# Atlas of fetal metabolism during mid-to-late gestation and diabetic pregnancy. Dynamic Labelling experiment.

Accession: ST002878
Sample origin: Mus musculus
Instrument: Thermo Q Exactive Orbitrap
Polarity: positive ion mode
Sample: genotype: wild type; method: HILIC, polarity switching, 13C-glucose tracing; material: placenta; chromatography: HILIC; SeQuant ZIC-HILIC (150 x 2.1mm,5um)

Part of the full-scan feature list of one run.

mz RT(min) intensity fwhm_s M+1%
98.0714 0.56 2.5e3 56 -
185.1169 0.56 2.4e3 13 -
286.8592 0.62 7.0e3 47 -
269.9904 0.62 3.1e3 40 -
244.8699 0.62 3.0e3 26 -
101.0711 0.62 2.5e3 40 -
191.0528 0.62 2.3e3 20 -
476.3044 0.62 2.1e3 47 -
122.9374 0.62 2.1e3 33 -
82.9453 0.68 1.3e4 47 -
562.7614 0.68 4.9e3 43 -
120.9403 0.68 4.0e3 43 -
212.1639 0.68 2.7e3 53 -
272.2575 0.68 2.2e3 63 -
91.0546 0.73 2.8e4 40 -
350.8336 0.73 1.1e4 47 -
496.7898 0.73 4.8e3 50 -
668.7246 0.73 3.7e3 30 -
178.8985 0.73 3.5e3 36 -
166.1070 0.73 3.3e3 57 -
460.8392 0.73 3.3e3 50 -
262.1430 0.73 3.0e3 50 -
445.1185 0.73 2.8e3 33 -
163.0385 0.73 2.6e3 70 -
628.8038 0.73 2.6e3 36 -
294.0317 0.73 2.4e3 40 -
456.7975 0.79 8.5e3 47 -
392.8229 0.79 5.4e3 43 -
566.8031 0.79 4.3e3 56 -
498.7869 0.79 3.8e3 33 -
282.2206 0.79 2.3e3 43 -
604.7510 0.79 2.3e3 26 -
432.2786 0.79 2.0e3 23 -
112.1084 0.84 4.1e4 89 -
112.1089 0.84 3.1e4 46 -
928.6599 0.84 7.5e3 70 -
352.8307 0.84 6.9e3 50 -
458.7945 0.84 5.2e3 53 -
314.0164 0.84 4.3e3 56 -
133.1008 0.84 2.8e3 43 -
150.0909 0.84 2.7e3 30 -
128.0816 0.84 2.5e3 33 -
223.1685 0.84 2.1e3 43 -
475.8239 0.90 3.9e3 27 -
172.1692 0.90 2.3e3 46 -
112.0175 0.90 2.0e3 23 -
90.0917 0.95 4.3e4 49 -
212.1050 0.95 1.0e4 27 -
72.0813 0.95 6.2e3 96 -
840.7304 0.95 2.8e3 50 -
546.4860 0.95 2.4e3 36 -
97.0400 0.95 2.1e3 47 -
124.0967 0.95 1.9e3 43 -
108.0447 0.95 1.9e3 20 -
128.9585 1.01 1.5e4 46 -
650.7848 1.01 3.5e3 66 -
261.1588 1.01 2.5e3 33 -
126.0660 1.01 2.0e3 30 -
112.0988 1.06 5.1e3 39 -
129.1272 1.06 2.4e3 60 -
826.7356 1.17 3.6e3 36 -
126.1024 1.17 2.7e3 40 -
421.1721 1.17 2.6e3 16 -
285.1800 1.17 2.4e3 30 -
178.0351 1.17 2.3e3 20 -
200.2006 1.17 2.2e3 20 -
526.4292 1.17 2.0e3 30 -
507.9784 1.23 4.0e3 40 -
130.0319 1.23 2.9e3 47 -
342.8849 1.23 2.4e3 20 -
404.4333 1.29 3.6e3 37 -
430.8711 1.29 3.1e3 26 -
463.9521 1.29 2.6e3 23 -
182.0843 1.29 2.5e3 37 -
954.6813 1.29 2.5e3 50 -
420.8656 1.29 2.5e3 37 -
613.9413 1.29 2.5e3 27 -
218.1021 1.29 2.4e3 33 -
283.2817 1.29 2.4e3 33 -
331.0012 1.29 2.2e3 33 -
154.0440 1.29 2.2e3 20 -
738.8076 1.29 2.0e3 23 -
364.8995 1.34 3.8e3 26 -
573.9496 1.34 3.8e3 40 -
906.7723 1.34 3.5e3 20 -
529.9233 1.34 3.4e3 30 -
553.8112 1.34 3.1e3 13 -
232.0399 1.34 2.6e3 13 -
716.8275 1.34 2.6e3 16 -
548.8638 1.34 2.4e3 26 -
280.1614 1.34 2.3e3 43 -
530.4066 1.34 2.2e3 20 -
393.4425 1.39 4.3e3 30 -
435.8538 1.39 4.2e3 40 -
605.7895 1.39 3.6e3 33 -
370.1848 1.39 2.9e3 60 -
192.9644 1.39 2.8e3 50 -
191.0529 1.39 2.8e3 27 -
844.7721 1.39 2.6e3 16 -
447.8481 1.39 2.6e3 43 -
561.8275 1.39 2.5e3 27 -
396.1672 1.39 2.1e3 27 -
258.9358 1.45 7.5e3 36 -
94.0654 1.45 4.3e3 37 -
371.3147 1.45 2.4e3 20 -
385.2724 1.56 6.0e4 16 -
235.0800 1.61 4.7e4 13 -
250.0503 1.61 3.9e4 19 -
236.0723 1.61 3.1e4 13 -
213.0937 1.61 1.7e4 16 -
91.0546 1.71 5.0e4 186 -
193.1222 1.77 7.5e4 15 -
244.1906 1.81 7.0e4 15 -
86.9511 1.81 6.2e4 15 -
169.0857 1.91 7.6e4 12 -
169.1221 1.91 6.6e4 9 -
115.0754 1.91 6.2e4 12 -
90.0917 1.91 5.8e4 106 -
205.0856 1.96 6.9e4 84 -
183.1014 1.96 5.7e4 9 -
383.2169 1.96 5.6e4 12 -
202.1798 1.96 4.3e4 36 -
763.5980 1.96 3.7e4 16 -
127.1117 1.96 3.0e4 12 -
204.1227 2.01 5.4e4 10 -
122.0964 2.01 4.5e4 10 -
117.0911 2.01 2.8e4 16 -
190.1071 2.07 7.6e4 20 -
143.1065 2.07 7.6e4 10 -
349.2362 2.07 7.1e4 10 -
126.0913 2.07 7.0e4 10 -
136.0755 2.07 5.9e4 10 -
186.1121 2.07 5.2e4 19 -
174.1487 2.07 4.8e4 10 -
241.1155 2.07 3.6e4 10 -
173.0806 2.07 3.0e4 13 -
72.0813 2.07 2.3e4 10 -
193.0944 2.12 5.6e4 32 -
141.1132 2.12 3.4e4 80 -
213.0938 2.12 2.6e4 27 -
125.1072 2.12 2.5e4 142 -
272.1849 2.12 2.3e4 20 -
212.0841 2.18 4.6e4 30 -
146.0598 2.18 4.4e4 16 -
292.8755 2.18 4.0e4 30 -
115.0948 2.18 3.7e4 26 -
233.0915 2.18 3.1e4 30 -
120.1019 2.18 3.0e4 129 -
332.8678 2.18 2.5e4 30 -
112.0873 2.18 2.4e4 94 -
226.9041 2.18 1.9e4 24 -
80.9483 2.18 1.5e4 23 -
124.0427 2.18 1.2e4 13 -
438.8318 2.18 1.1e4 30 -
350.8340 2.18 8.8e3 17 -
84.0810 2.18 8.2e3 130 -
112.1078 2.23 2.6e4 13 -
130.0650 2.23 2.0e4 44 -
212.0811 2.23 1.3e4 24 -
183.1125 2.23 1.3e4 23 -
167.0700 2.23 1.0e4 16 -
292.0348 2.23 8.8e3 20 -
284.8625 2.23 8.4e3 20 -
334.8646 2.23 7.6e3 30 -
235.1688 2.23 6.0e3 30 -
148.0337 2.23 6.0e3 16 -
198.0523 2.29 6.5e4 13 -
222.0521 2.29 3.1e4 13 -
112.9798 2.29 2.6e4 110 -
134.0810 2.29 2.4e4 20 -
121.0396 2.29 1.1e4 37 -
240.0945 2.29 7.6e3 41 -
601.3327 2.29 7.0e3 20 -
197.0894 2.29 6.9e3 13 -
208.1539 2.34 4.9e4 34 10
112.0507 2.34 2.1e4 23 -
143.0813 2.34 1.8e4 23 -
127.0864 2.34 1.1e4 48 -
81.0174 2.34 9.1e3 129 -
131.1178 2.34 6.9e3 41 -
196.0800 2.34 5.6e3 34 -
136.0615 2.40 6.2e4 27 -
213.0842 2.40 1.1e4 27 -
301.1059 2.40 7.4e3 17 -
86.0604 2.45 6.9e4 14 -
146.9800 2.45 3.6e4 24 -
124.0868 2.45 3.3e4 21 -
169.0607 2.45 2.1e4 51 -
121.9661 2.45 1.2e4 24 -
208.9382 2.45 6.2e3 61 -
340.8809 2.51 5.1e4 64 -
125.0707 2.51 3.3e4 27 -
112.1079 2.51 3.1e4 27 -
183.0736 2.51 1.8e4 27 -
285.2890 2.51 1.7e4 21 -
324.9070 2.51 1.3e4 51 -
192.0649 2.51 6.7e3 41 -
402.8807 2.51 5.9e3 47 -
103.9558 2.51 5.8e3 27 -
123.9642 2.51 5.6e3 24 -
